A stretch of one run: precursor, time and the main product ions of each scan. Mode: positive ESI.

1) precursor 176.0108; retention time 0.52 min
77.000=6
79.026=7
86.004=16
95.010=100
95.993=6
96.009=6
100.920=5
102.952=8
104.014=27
116.018=10
116.996=9
125.012=18
129.009=8
146.008=10

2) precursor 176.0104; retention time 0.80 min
86.004=22
95.010=100
96.010=21
97.009=12
98.979=5
103.999=8
104.018=23
116.005=19
117.999=12
118.864=6
118.939=5
129.009=9
146.008=11

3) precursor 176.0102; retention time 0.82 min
77.988=19
81.998=15
86.004=38
86.992=11
95.010=100
99.005=7
99.050=4
105.015=9
109.985=8
116.005=11
118.952=7
118.992=9
120.001=8
125.012=8

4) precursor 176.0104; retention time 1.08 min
76.997=9
78.012=9
85.972=5
86.004=26
94.982=6
95.011=100
102.948=9
104.014=48
107.000=8
116.004=21
119.030=18
125.009=10
146.006=8

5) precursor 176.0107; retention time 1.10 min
77.000=16
77.988=11
78.998=10
79.022=8
86.000=14
86.013=21
87.990=9
95.010=100
96.001=9
99.010=15
100.940=8
104.014=53
105.016=11
107.994=16
108.995=13
116.008=63
125.008=13
155.943=10

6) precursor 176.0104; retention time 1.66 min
77.000=8
78.994=8
86.003=8
95.009=100
96.002=32
104.014=43
105.018=9
106.999=12
108.013=11
116.005=20
125.011=18
133.055=19
146.006=27
161.047=8

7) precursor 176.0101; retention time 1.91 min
77.986=7
86.004=28
94.986=6
95.010=100
96.012=16
104.016=33
106.999=6
116.004=21
125.011=13
137.004=4
146.008=13
154.972=4

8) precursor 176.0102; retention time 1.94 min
86.004=25
86.935=8
94.954=19
95.008=100
95.999=14
99.058=4
104.013=43
106.998=18
116.006=10
125.012=12
137.001=10

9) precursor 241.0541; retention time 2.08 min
77.042=1
79.021=46
80.017=2
81.016=1
91.054=8
95.048=2
105.044=4
107.049=30
108.049=2
115.004=1
119.048=10
121.040=1
123.020=1
135.045=2
137.020=2
146.032=3
163.039=100
164.043=4
167.022=2
200.028=1

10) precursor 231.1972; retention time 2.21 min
81.070=10
91.053=10
93.069=9
95.049=9
95.086=19
97.101=4
99.082=15
105.070=21
106.073=7
107.085=18
109.101=12
111.077=6
115.110=4
117.074=8
121.102=34
125.131=6
135.115=13
136.130=10
150.140=7
176.214=11
177.164=100
178.170=15
179.851=6
195.178=8

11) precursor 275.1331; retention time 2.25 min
79.022=29
79.057=3
91.042=4
91.054=4
92.057=5
93.069=9
94.075=2
95.008=2
95.049=2
95.086=3
104.014=2
105.068=15
106.104=3
107.084=16
108.096=2
109.103=5
116.007=2
119.060=2
121.062=4
123.048=5
123.118=2
133.055=3
133.100=23
135.080=4
135.117=11
145.072=2
146.071=2
151.111=5
155.034=2
161.095=9
179.106=56
180.112=4
187.034=2
197.118=100
198.115=3
205.053=2

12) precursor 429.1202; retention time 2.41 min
85.029=7
129.160=4
179.036=12
193.068=5
203.063=10
204.075=6
205.080=5
215.078=4
240.072=4
255.100=5
260.087=4
277.085=7
279.070=5
280.072=4
281.076=12
282.085=5
283.100=4
293.047=5
294.084=6
295.098=23
300.089=6
305.080=7
306.081=5
309.072=14
323.089=11
327.090=4
347.086=6
349.105=7
351.087=6
353.067=8
365.100=11
376.082=4
393.095=62
394.109=9
411.107=100
412.118=26

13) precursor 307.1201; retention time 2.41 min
79.020=7
115.053=7
118.038=7
119.043=12
126.033=11
145.066=7
149.017=8
149.058=39
161.056=16
164.049=17
170.074=9
175.073=10
177.059=8
178.017=12
178.058=12
185.051=8
191.045=10
191.072=13
193.034=15
195.064=8
199.079=7
200.043=30
201.086=12
205.020=12
205.048=30
206.056=6
214.074=11
221.021=8
221.077=20
222.069=6
229.067=6
243.098=8
247.097=100
248.066=8
249.073=17
289.088=11

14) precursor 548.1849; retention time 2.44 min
149.060=5
191.105=4
192.109=5
205.049=31
205.083=5
206.051=14
207.056=4
219.099=6
220.073=5
220.109=6
247.097=11
248.101=7
249.056=3
265.106=26
266.111=22
267.111=5
268.068=3
269.064=7
277.069=5
281.030=3
284.082=52
284.303=3
285.084=5
287.089=6
289.102=4
293.086=100
294.091=7
295.084=3
298.035=5
307.052=3
313.061=5
325.058=11
339.078=5
416.132=50
417.136=5
508.100=8

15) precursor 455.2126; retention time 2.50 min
81.070=5
93.070=6
95.086=12
107.086=12
109.103=8
121.101=18
123.118=4
133.102=6
135.118=18
141.019=10
147.116=4
149.133=5
163.078=6
163.148=5
169.013=76
170.016=5
175.147=18
183.027=5
187.023=4
189.162=4
190.171=20
191.178=20
197.044=9
211.060=5
225.077=4
237.076=9
249.077=6
263.091=10
265.106=5
275.089=4
289.107=5
317.139=4
359.185=100
360.189=12
377.196=38
378.194=8

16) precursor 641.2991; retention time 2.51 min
81.065=4
109.103=5
119.049=4
135.116=4
149.058=19
164.052=3
169.014=14
170.022=4
175.143=5
177.059=4
177.092=3
180.072=4
190.165=4
191.069=12
191.109=11
191.176=4
197.049=4
203.070=5
205.050=100
205.085=4
206.049=5
219.101=16
221.077=7
237.080=3
245.074=3
247.095=19
248.107=4
265.070=4
265.106=84
266.113=10
275.094=5
289.101=3
301.063=4
317.156=4
377.193=11
513.251=3

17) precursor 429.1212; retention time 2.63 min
85.027=5
151.037=11
176.080=6
179.035=15
203.073=16
204.079=7
205.087=7
251.073=6
253.087=10
254.099=6
267.095=5
269.079=6
277.081=6
280.074=6
281.080=13
285.073=8
289.062=6
294.082=6
295.094=20
296.099=12
307.063=5
308.075=7
309.071=9
321.117=11
323.091=27
324.098=6
337.110=6
347.088=8
365.101=11
367.127=7
383.110=8
385.126=10
393.098=100
394.103=13
411.107=99
412.108=22

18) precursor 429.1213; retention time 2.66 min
95.086=15
143.053=15
151.038=17
162.022=17
176.080=10
204.078=11
227.073=14
241.046=11
241.086=12
251.072=13
254.085=14
258.086=10
264.083=17
265.076=20
269.125=18
273.077=13
277.085=10
278.094=18
281.075=28
285.041=10
285.084=15
295.101=43
296.118=12
306.094=20
307.093=18
309.078=13
323.094=48
367.109=12
385.135=12
385.277=14
393.094=100
394.104=21
395.138=12
411.110=78
412.105=41
423.146=10

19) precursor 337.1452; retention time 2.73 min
95.044=11
105.032=21
107.085=13
117.070=12
129.071=11
135.080=18
142.077=10
150.102=13
159.045=12
169.058=14
175.042=20
179.086=13
197.056=18
215.086=14
216.094=21
219.081=14
225.057=12
228.083=12
229.104=12
231.078=19
242.054=13
243.081=19
244.089=16
247.076=15
257.083=14
259.111=38
261.092=11
269.091=14
277.089=15
277.114=16
287.107=63
288.102=15
290.092=27
305.116=100
306.116=16
337.141=24

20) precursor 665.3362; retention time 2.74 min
141.055=10
168.061=9
169.101=13
171.039=12
171.079=10
195.083=12
204.083=10
209.094=36
210.094=9
222.063=12
225.088=28
227.100=18
232.107=12
233.129=11
235.112=9
237.090=39
243.098=78
244.103=35
249.089=13
251.075=9
255.105=14
261.127=18
264.113=10
269.159=15
275.098=16
279.101=10
279.143=83
280.147=12
289.085=11
297.147=100
298.153=77
315.157=70
316.159=12
321.153=9
333.171=15
575.307=12

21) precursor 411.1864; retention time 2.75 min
79.020=52
157.102=10
165.026=8
166.078=18
169.102=17
179.086=16
181.101=11
182.073=17
192.036=8
195.078=14
195.128=9
197.095=22
201.058=10
201.091=15
210.101=11
215.109=9
219.114=11
221.057=9
222.104=10
225.092=37
236.123=11
237.092=28
243.103=32
244.100=9
251.125=13
252.146=8
253.168=9
255.095=18
264.110=16
279.138=48
280.144=10
297.149=100
298.152=12
315.156=35
333.171=11
365.052=15

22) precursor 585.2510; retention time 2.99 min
137.059=53
189.093=8
234.067=9
245.060=7
255.080=6
259.071=6
262.061=9
273.054=25
277.099=7
289.095=9
290.054=7
297.088=7
299.103=7
301.089=5
305.081=100
306.083=27
307.085=5
309.093=5
312.078=6
312.104=5
313.084=6
317.078=5
327.095=7
329.076=5
341.115=6
359.131=11
361.142=8
375.132=14
387.119=30
443.196=6
446.117=6
485.180=6
493.167=5
529.185=7
567.236=12
585.244=15

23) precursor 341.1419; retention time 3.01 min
81.068=40
105.034=57
105.070=21
107.086=35
109.064=40
131.050=28
133.030=37
141.071=37
147.045=33
153.071=26
157.027=21
159.046=100
173.062=29
175.043=57
187.038=79
195.080=20
202.077=35
219.087=25
221.057=22
221.097=29
223.075=44
225.058=29
231.074=24
235.077=23
247.077=25
249.089=59
252.076=21
263.106=20
264.114=21
265.078=25
267.103=98
268.108=31
277.123=79
279.129=25
305.117=33
323.123=21

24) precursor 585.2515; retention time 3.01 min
134.041=15
137.060=93
145.068=28
157.068=11
167.041=11
184.074=13
205.099=13
260.103=13
262.063=15
273.059=43
274.055=11
281.092=13
283.115=15
292.100=10
293.103=13
305.083=100
306.083=25
307.099=19
311.105=10
314.098=11
325.093=13
326.085=11
343.098=15
357.111=23
359.120=13
360.133=10
362.147=16
375.127=33
376.151=11
387.130=26
445.101=17
446.965=12
462.145=10
567.228=11
567.318=10
585.244=20

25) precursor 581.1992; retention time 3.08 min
79.013=5
119.081=3
123.117=3
135.040=4
139.106=4
145.062=5
149.064=5
189.008=4
203.001=4
217.141=4
219.100=3
238.094=4
259.075=5
275.077=5
275.114=3
277.007=4
277.093=4
278.090=5
286.254=4
289.070=6
290.094=21
290.817=5
291.101=100
291.891=6
292.107=26
293.122=14
301.055=5
302.098=3
339.122=4
353.124=6
357.106=4
365.117=4
411.084=3
423.283=5
459.250=9
461.164=5

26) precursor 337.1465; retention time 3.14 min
91.054=18
105.033=28
115.054=20
133.029=60
134.032=23
135.087=17
141.071=32
157.071=16
165.069=21
178.076=28
191.087=14
197.059=53
202.079=32
207.080=31
215.081=35
219.078=13
225.054=68
234.062=21
235.074=28
239.085=29
240.092=17
244.087=14
245.093=23
247.070=14
248.085=36
257.081=38
259.112=51
261.096=37
262.099=42
263.108=100
264.114=19
276.079=14
277.123=96
287.107=29
305.114=34
337.142=46

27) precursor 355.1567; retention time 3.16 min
133.029=36
135.045=7
165.064=7
193.065=8
194.078=5
197.059=16
202.075=6
203.078=10
207.082=31
208.086=6
215.083=9
216.092=11
217.100=12
218.068=11
219.077=7
223.075=6
225.055=55
235.074=39
236.075=9
237.092=13
243.068=9
244.087=11
245.093=14
247.076=24
249.085=12
257.079=10
259.119=14
260.120=11
261.092=14
262.098=30
263.104=32
275.101=8
277.123=100
278.127=13
305.120=11
319.139=8

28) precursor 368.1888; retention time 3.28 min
221.092=16
222.059=20
233.079=25
234.099=19
236.068=12
239.062=23
240.064=25
244.104=12
246.091=28
247.101=21
249.078=12
250.084=45
251.093=15
253.112=13
254.083=40
255.093=14
257.070=15
259.118=21
262.087=15
263.098=25
264.098=12
265.110=50
272.107=17
274.116=16
278.117=48
286.121=26
287.125=24
288.102=15
304.137=54
318.148=50
320.128=12
335.151=28
336.159=42
350.170=30
353.166=11
368.187=100

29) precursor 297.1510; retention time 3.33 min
79.055=3
91.055=11
92.058=1
93.069=5
94.074=2
95.049=4
104.031=1
105.045=4
107.049=50
107.082=1
108.051=4
119.049=12
120.053=1
131.086=1
135.045=2
135.118=2
163.039=100
164.043=9
175.040=2
187.147=2
199.038=2
209.030=1
229.083=1

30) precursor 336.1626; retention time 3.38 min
113.061=24
119.959=11
135.080=11
149.096=12
181.033=11
181.080=12
183.013=14
197.982=23
202.072=11
211.060=16
215.988=16
216.089=24
218.101=21
219.083=11
221.072=24
222.096=15
225.055=15
226.088=17
232.140=12
233.086=57
234.090=66
235.056=25
235.111=40
236.076=12
245.083=15
246.090=100
247.095=23
248.082=19
250.086=30
262.084=16
263.093=52
278.115=23
287.100=12
304.132=99
305.116=15
336.167=25

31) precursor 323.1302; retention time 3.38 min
79.056=15
105.033=34
115.053=20
131.050=18
143.049=12
159.044=33
163.047=10
165.069=18
166.078=17
178.078=24
179.081=24
181.076=10
187.038=23
189.071=15
193.040=11
193.063=12
202.070=26
209.057=15
217.094=10
219.082=26
220.049=13
223.081=23
224.082=19
237.091=100
238.085=17
244.086=28
247.074=22
261.092=28
262.084=10
263.104=42
267.104=15
268.119=11
277.088=10
278.128=12
287.113=36
306.121=24

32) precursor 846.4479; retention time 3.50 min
84.082=12
107.083=25
108.090=14
119.065=17
119.087=94
120.089=21
134.071=10
135.081=100
136.079=12
138.975=12
162.066=11
165.018=9
181.099=10
184.099=9
190.063=10
200.087=12
256.193=15
265.122=14
281.144=27
323.103=13
327.119=10
345.134=11
355.084=9
357.903=15
405.015=12
409.133=15
415.212=96
421.144=12
432.254=13
438.194=14
467.180=12
633.803=11
652.198=14
693.854=11
701.331=10
817.094=9

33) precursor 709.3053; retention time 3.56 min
121.102=8
133.028=7
149.094=5
159.043=6
173.057=6
175.038=5
183.043=5
187.038=15
188.039=5
197.062=4
221.096=8
223.072=7
231.119=6
235.075=39
239.069=5
245.091=10
247.074=6
249.093=12
259.109=10
262.099=4
263.105=10
265.084=8
267.102=59
268.105=8
277.123=31
278.121=8
279.135=7
287.107=6
295.133=37
305.119=45
323.128=29
324.134=6
337.145=26
338.147=5
355.153=100
356.158=11

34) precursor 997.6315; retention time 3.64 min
86.097=2
104.107=2
125.000=2
184.073=100
185.077=5
502.330=2
520.339=53
521.342=14
522.346=2

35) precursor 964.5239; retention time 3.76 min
81.067=3
86.099=2
87.100=3
104.106=37
105.109=10
108.088=2
122.996=2
125.000=2
126.006=2
137.054=2
151.103=2
184.010=2
184.073=100
185.079=5
188.074=2
210.151=2
258.119=8
267.267=3
311.094=3
313.281=5
337.272=6
356.890=4
455.264=3
481.227=2
496.332=3
502.325=5
503.327=2
515.262=2
520.336=100
521.193=4
521.338=59
522.347=4
524.311=2
554.294=3
892.582=2
948.507=2

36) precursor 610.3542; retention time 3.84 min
81.072=6
93.069=4
95.085=3
105.069=15
106.073=3
107.065=3
107.086=5
119.086=6
123.116=4
124.999=3
133.064=82
133.100=7
137.099=4
137.133=5
155.010=7
163.046=4
165.017=4
171.121=3
188.118=3
201.098=3
205.247=3
216.059=7
219.176=3
245.226=5
263.236=8
264.236=4
306.177=3
306.282=22
312.192=4
325.148=3
337.275=100
338.290=18
460.279=15
461.264=4
478.293=68
479.294=9

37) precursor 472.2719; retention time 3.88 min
95.088=7
105.043=5
105.070=12
117.070=16
119.057=6
119.085=8
120.060=7
131.048=5
133.099=26
134.113=16
137.061=5
144.094=12
145.100=18
146.105=6
147.042=9
151.071=5
158.071=5
159.118=24
163.040=100
164.045=7
173.006=7
173.124=7
175.035=4
187.076=10
197.057=4
199.148=5
201.166=22
214.058=4
215.066=9
227.061=5
229.072=6
250.152=5
307.131=6
363.195=11
364.196=9
394.138=4

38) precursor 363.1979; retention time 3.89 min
81.032=5
91.053=16
93.069=7
94.072=8
95.088=13
103.056=7
105.071=14
115.055=16
119.080=13
121.065=6
130.078=13
131.002=9
131.047=6
131.080=18
133.084=9
134.110=14
144.057=8
144.089=5
145.029=6
145.103=38
152.949=8
159.044=22
159.116=35
163.040=100
164.041=17
171.118=7
184.077=6
186.142=7
187.039=7
187.071=5
187.148=7
202.169=6
210.022=5
211.066=7
213.052=12
363.201=9

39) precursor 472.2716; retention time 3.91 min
81.026=4
81.068=4
94.075=3
95.085=7
97.027=9
105.069=11
107.050=6
107.085=7
109.028=12
119.055=18
119.088=7
121.101=9
127.038=28
128.042=9
131.090=4
133.101=26
135.042=4
143.056=3
144.092=14
145.101=22
157.100=10
159.043=5
159.114=23
163.040=100
164.043=10
171.122=4
173.134=4
177.054=4
185.007=5
201.163=33
202.166=8
213.055=7
227.070=4
307.122=4
363.192=12
414.043=3

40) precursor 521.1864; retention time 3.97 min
79.022=2
83.048=3
85.063=5
86.096=8
87.097=2
95.047=3
104.107=21
124.997=10
143.084=2
147.045=2
164.040=4
171.076=4
175.038=24
181.069=4
183.078=2
184.074=100
185.078=11
187.082=2
199.070=4
203.079=2
217.085=7
227.070=64
228.068=4
236.146=2
243.064=2
244.081=2
245.081=74
246.087=2
258.116=2
263.087=2
329.140=27
330.145=5
337.254=2
343.118=5
443.276=2
506.242=2

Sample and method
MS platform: Maxis II HD Bruker q-TOF
Sample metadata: run type: standard
Dataset: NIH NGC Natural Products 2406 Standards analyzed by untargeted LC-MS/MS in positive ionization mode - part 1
